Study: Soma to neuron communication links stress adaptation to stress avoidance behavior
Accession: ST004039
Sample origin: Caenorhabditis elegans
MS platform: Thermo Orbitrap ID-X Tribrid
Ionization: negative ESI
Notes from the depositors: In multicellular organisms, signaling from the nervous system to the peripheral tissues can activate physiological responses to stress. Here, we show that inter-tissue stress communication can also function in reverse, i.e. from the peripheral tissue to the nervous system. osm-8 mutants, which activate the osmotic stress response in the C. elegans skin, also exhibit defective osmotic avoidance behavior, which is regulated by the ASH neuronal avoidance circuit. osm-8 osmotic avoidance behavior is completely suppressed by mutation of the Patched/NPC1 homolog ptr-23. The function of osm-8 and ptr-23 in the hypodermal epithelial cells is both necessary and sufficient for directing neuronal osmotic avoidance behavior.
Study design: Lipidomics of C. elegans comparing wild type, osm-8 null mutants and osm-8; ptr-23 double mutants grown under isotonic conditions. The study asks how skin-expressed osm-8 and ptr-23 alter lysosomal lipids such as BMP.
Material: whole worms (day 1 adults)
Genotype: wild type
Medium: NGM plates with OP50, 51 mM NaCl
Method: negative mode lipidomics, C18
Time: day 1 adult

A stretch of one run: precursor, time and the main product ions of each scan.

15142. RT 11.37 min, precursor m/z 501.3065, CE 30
10-50% | 112.9342 / 297.8591 / 428.6749
50-100% | 59.0139

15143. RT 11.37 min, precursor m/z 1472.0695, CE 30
0-10% | 227.2027 / 242.2209 / 267.2649 / 281.2495 / 315.3754 / 322.8470 / 538.7629 / 974.3883
10-50% | 241.2170 / 268.2362 / 279.2335 / 688.4921 / 689.4894
50-100% | 267.2326

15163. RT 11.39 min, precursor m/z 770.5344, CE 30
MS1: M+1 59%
0-10% | 168.0439 / 241.2172 / 267.2336 / 279.1938 / 358.1699 / 508.3140 / 688.4993
10-50% | 281.2455 / 282.2521 / 283.2617 / 770.5392
50-100% | 279.2330 / 280.2368

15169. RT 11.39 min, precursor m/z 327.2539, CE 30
10-50% | 59.0137 / 72.9947 / 265.0887
50-100% | 327.2562

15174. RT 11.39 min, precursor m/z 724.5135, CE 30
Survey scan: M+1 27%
50-100% | 178.8042 / 186.2058 / 455.9130 / 485.0357

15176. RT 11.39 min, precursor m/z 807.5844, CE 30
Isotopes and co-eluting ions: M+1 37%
10-50% | 129.8862 / 241.2180 / 242.2207 / 243.2227 / 249.8332 / 295.2652 / 301.2189 / 733.5690
50-100% | 281.2497 / 282.2511 / 283.2563

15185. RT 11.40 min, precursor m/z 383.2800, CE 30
10-50% | 101.0417 / 340.8001
50-100% | 59.0141 / 101.9841 / 383.2776

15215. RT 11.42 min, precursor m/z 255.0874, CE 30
0-10% | 255.1237 / 255.1603 / 255.2597
10-50% | 255.1972
50-100% | 255.2327

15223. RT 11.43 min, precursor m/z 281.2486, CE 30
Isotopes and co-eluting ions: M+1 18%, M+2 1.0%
0-10% | 107.8778
50-100% | 281.2489

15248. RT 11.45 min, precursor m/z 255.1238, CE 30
50-100% | 203.8377 / 255.1235

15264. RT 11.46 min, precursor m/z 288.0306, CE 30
0-10% | 52.0579 / 185.9632 / 203.9727 / 228.9789 / 243.0715
10-50% | 227.9732
50-100% | 59.0138

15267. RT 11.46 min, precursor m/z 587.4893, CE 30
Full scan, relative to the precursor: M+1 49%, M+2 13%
50-100% | 63.9834 / 102.3609 / 106.6679 / 126.4623 / 419.6005

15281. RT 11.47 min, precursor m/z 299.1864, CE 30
10-50% | 58.9668 / 84.0489 / 245.1589
50-100% | 59.0139 / 87.0086 / 299.1887

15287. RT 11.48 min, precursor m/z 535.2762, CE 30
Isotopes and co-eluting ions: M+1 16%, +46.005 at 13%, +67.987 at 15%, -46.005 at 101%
10-50% | 65.2424 / 66.2283 / 85.2917 / 90.9930 / 93.2419 / 97.4035 / 105.9432 / 108.1782 / 132.8077 / 223.3669
50-100% | 59.0139

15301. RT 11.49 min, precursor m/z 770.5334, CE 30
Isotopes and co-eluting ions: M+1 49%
0-10% | 112.8955 / 220.0271 / 279.2687 / 479.4167 / 618.5571
10-50% | 253.2161 / 255.2332 / 267.2346 / 280.2358 / 281.2455 / 282.2524 / 283.2624 / 688.4892
50-100% | 279.2332

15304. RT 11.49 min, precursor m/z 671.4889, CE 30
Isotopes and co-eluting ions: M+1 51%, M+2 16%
50-100% | 102.2856 / 135.5723 / 187.0072 / 453.4896

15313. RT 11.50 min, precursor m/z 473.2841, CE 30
0-10% | 141.1157
10-50% | 59.0138 / 87.0090
50-100% | 473.2823

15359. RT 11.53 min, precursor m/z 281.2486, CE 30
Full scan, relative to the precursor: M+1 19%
50-100% | 281.2486

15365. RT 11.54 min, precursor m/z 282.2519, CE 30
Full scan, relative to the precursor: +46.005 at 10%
0-10% | 78.9466 / 112.4534 / 133.7747 / 166.4102 / 204.1155
50-100% | 282.2520

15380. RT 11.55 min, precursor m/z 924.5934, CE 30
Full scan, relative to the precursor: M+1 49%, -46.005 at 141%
10-50% | 111.8617 / 125.8631 / 193.0322 / 248.9762 / 472.2015
50-100% | 141.0173

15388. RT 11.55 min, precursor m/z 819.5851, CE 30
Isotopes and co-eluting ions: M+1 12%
0-10% | 281.3330 / 384.3746 / 744.5426
10-50% | 270.2440 / 745.5511
50-100% | 267.2331 / 268.2369 / 269.2389

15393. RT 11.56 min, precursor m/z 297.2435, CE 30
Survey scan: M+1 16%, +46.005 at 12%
0-10% | 72.8993
50-100% | 297.2433

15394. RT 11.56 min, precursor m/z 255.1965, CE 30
0-10% | 255.0877 / 255.1233 / 255.1622 / 255.2605
10-50% | 255.1973
50-100% | 255.2326

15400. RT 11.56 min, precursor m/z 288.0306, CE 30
0-10% | 185.9633 / 228.9801
10-50% | 203.9727 / 227.9733
50-100% | 59.0138

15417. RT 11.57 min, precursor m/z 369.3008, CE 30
10-50% | 50.9169 / 70.8875 / 298.0937 / 358.8727
50-100% | 59.0139 / 215.8846 / 284.0906 / 295.8651

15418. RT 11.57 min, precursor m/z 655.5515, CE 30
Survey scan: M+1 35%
50-100% | 92.4974 / 98.8280 / 105.2873 / 144.5944 / 250.4203 / 484.6766

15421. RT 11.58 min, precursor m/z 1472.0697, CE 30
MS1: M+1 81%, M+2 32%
0-10% | 269.2508 / 618.9770 / 961.8366
10-50% | 254.2221 / 267.2334 / 277.2173 / 278.2237 / 279.2343 / 281.2490 / 282.2538 / 714.5128 / 715.5101
50-100% | 253.2175

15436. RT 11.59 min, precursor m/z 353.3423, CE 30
10-50% | 59.0136 / 112.8407 / 298.6748
50-100% | 353.3464

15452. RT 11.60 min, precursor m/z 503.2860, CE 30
10-50% | 87.0087 / 98.9370 / 159.1290
50-100% | 59.0139

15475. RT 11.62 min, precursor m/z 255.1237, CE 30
10-50% | 129.9188
50-100% | 255.1235

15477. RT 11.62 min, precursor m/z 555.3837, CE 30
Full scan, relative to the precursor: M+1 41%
0-10% | 59.0138 / 70.9347 / 84.0135 / 84.8938 / 95.9407 / 174.1254 / 225.1179
50-100% | 555.3851

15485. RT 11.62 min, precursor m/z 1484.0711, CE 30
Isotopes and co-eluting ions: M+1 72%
10-50% | 269.2501 / 278.2213 / 726.5139 / 727.5098 / 866.6125
50-100% | 277.2176

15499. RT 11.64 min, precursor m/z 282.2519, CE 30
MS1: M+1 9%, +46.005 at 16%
0-10% | 111.9164
50-100% | 282.2518

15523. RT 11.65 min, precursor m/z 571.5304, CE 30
50-100% | 65.5203 / 68.3156 / 82.8085 / 94.3277 / 109.7802 / 159.1369 / 258.0946 / 293.2981

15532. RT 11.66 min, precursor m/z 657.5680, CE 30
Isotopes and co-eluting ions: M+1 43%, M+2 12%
50-100% | 74.5406 / 101.0752 / 271.2289

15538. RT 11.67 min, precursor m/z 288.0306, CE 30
0-10% | 151.9249 / 185.9639 / 228.9803 / 257.0281
10-50% | 203.9733 / 227.9732
50-100% | 59.0138

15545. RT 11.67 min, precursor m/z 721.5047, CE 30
50-100% | 121.0300 / 123.0466 / 277.2174 / 297.1079 / 301.2181 / 528.2605 / 651.0643

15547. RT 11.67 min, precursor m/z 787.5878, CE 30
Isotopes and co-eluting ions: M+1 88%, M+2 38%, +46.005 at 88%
10-50% | 639.5518 / 787.5870
50-100% | 701.5537

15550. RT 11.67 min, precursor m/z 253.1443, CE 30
50-100% | 209.1551

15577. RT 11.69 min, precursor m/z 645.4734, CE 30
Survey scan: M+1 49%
50-100% | 97.6745 / 133.2861 / 157.7191 / 281.0094

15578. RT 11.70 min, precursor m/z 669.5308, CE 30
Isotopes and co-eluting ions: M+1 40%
50-100% | 530.5493 / 580.8529

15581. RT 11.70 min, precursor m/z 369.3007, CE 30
50-100% | 51.9666 / 59.0139 / 72.8936 / 73.0013

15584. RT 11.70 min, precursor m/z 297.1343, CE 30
0-10% | 297.1349 / 297.1746 / 297.2033
10-50% | 297.2811
50-100% | 297.2434

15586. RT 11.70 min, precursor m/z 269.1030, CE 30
50-100% | 72.9929

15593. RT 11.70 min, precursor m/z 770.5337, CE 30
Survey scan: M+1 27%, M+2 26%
10-50% | 100.9453 / 120.8634 / 127.0770 / 152.0676 / 207.1920 / 267.2338 / 271.7267 / 280.2370 / 281.2461 / 282.2536 / 295.2645 / 445.9759
50-100% | 279.2330

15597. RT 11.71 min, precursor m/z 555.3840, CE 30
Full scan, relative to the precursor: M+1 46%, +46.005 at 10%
0-10% | 61.7099 / 99.7987
50-100% | 555.3846

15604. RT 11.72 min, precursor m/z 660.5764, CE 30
50-100% | 100.0741 / 100.0828 / 122.1024 / 143.8913 / 170.1559 / 179.9672 / 192.8667 / 394.9963 / 444.7431 / 451.2898 / 490.1602 / 557.6885 / 564.1039 / 567.3610 / 603.3801 / 611.7820 / 631.7789 / 647.0666

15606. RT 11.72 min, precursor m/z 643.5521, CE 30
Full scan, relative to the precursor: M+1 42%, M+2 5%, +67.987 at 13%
50-100% | 81.0914 / 157.5573 / 199.2271

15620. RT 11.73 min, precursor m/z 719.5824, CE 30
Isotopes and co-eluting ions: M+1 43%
0-10% | 143.0368 / 289.3511 / 467.9109
50-100% | 121.0295

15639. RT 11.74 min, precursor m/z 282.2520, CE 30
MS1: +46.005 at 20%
0-10% | 79.5123 / 98.5038
50-100% | 282.2520

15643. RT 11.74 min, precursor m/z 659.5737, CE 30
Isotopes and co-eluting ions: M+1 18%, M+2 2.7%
50-100% | 70.9708 / 75.9392 / 103.4768 / 107.7435 / 165.0544 / 203.3147

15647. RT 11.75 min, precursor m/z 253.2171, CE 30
50-100% | 209.1537 / 253.2178

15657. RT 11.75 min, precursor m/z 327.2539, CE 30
10-50% | 57.0345 / 63.9190
50-100% | 59.0140 / 327.2544

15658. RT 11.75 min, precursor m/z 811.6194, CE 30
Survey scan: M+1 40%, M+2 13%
0-10% | 168.0428 / 224.0696 / 241.1855 / 242.2206 / 287.2878 / 289.2959 / 448.2826 / 466.2933 / 738.5818
10-50% | 241.2174 / 737.5833
50-100% | 288.2926

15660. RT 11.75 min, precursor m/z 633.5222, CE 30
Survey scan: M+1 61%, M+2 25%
10-50% | 176.7724
50-100% | 104.5895 / 129.2372 / 281.2488 / 414.8445 / 544.0548

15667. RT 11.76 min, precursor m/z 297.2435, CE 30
0-10% | 297.1337 / 297.2032
10-50% | 297.2798
50-100% | 297.2431

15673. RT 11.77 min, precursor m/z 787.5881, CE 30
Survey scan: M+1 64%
10-50% | 99.0454 / 181.9107 / 534.7148 / 787.5890
50-100% | 701.5498

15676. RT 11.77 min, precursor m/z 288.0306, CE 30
0-10% | 69.0460 / 77.0541 / 113.9760 / 185.9629 / 220.0266 / 228.1504 / 228.9790 / 278.0866
10-50% | 203.9730 / 227.9730
50-100% | 59.0138

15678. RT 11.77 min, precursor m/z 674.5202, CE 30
50-100% | 87.0096 / 626.0014

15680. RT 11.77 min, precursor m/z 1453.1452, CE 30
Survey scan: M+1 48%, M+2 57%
50-100% | 277.2168 / 298.6969 / 486.7041 / 780.5414 / 952.4821

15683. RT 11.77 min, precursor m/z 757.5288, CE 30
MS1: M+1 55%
10-50% | 97.0659 / 100.9340 / 159.0662 / 554.2932
50-100% | 158.9763 / 267.2346 / 268.2360 / 281.2501 / 282.2519

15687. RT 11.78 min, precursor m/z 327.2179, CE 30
10-50% | 188.0223 / 327.2159
50-100% | 59.0139

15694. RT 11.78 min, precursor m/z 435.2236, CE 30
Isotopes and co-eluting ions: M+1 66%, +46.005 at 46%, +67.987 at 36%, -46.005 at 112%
10-50% | 53.0155 / 75.6507
50-100% | 57.0345 / 59.0139

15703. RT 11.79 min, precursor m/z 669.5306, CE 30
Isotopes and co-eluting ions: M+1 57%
50-100% | 238.1396 / 397.8906 / 447.2810 / 497.9483

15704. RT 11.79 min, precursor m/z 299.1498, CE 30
50-100% | 59.0139 / 299.1499

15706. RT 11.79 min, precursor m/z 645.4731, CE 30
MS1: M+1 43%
50-100% | 121.1663 / 166.0921 / 632.3369

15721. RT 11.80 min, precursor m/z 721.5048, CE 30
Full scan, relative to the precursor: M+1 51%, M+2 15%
50-100% | 101.6680 / 169.2617 / 183.3168 / 204.9710 / 208.2558 / 281.4392 / 449.1379

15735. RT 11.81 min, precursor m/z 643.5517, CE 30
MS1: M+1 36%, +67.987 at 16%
50-100% | 70.8342 / 113.1017 / 136.5590 / 179.7549 / 206.7300

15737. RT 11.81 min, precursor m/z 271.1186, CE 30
10-50% | 183.1041
50-100% | 271.1195

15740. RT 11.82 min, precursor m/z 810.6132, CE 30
0-10% | 168.0434 / 224.0695 / 448.2825 / 466.2946 / 736.5790
10-50% | 241.2173 / 287.2865 / 737.5833
50-100% | 288.2926

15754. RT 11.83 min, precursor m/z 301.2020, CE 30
10-50% | 87.0092 / 99.0448
50-100% | 59.0139 / 301.2044

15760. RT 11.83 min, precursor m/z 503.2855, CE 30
10-50% | 87.0086 / 244.9456 / 339.7995 / 459.3149
50-100% | 59.0139

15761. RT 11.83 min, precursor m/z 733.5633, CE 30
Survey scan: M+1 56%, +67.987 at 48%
0-10% | 138.9557 / 264.2858 / 326.9747 / 367.4281 / 422.2157 / 675.7808
50-100% | 121.0293

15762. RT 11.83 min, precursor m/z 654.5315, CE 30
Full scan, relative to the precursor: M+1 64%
50-100% | 71.3805 / 73.0880 / 92.3848 / 108.7493 / 146.1959
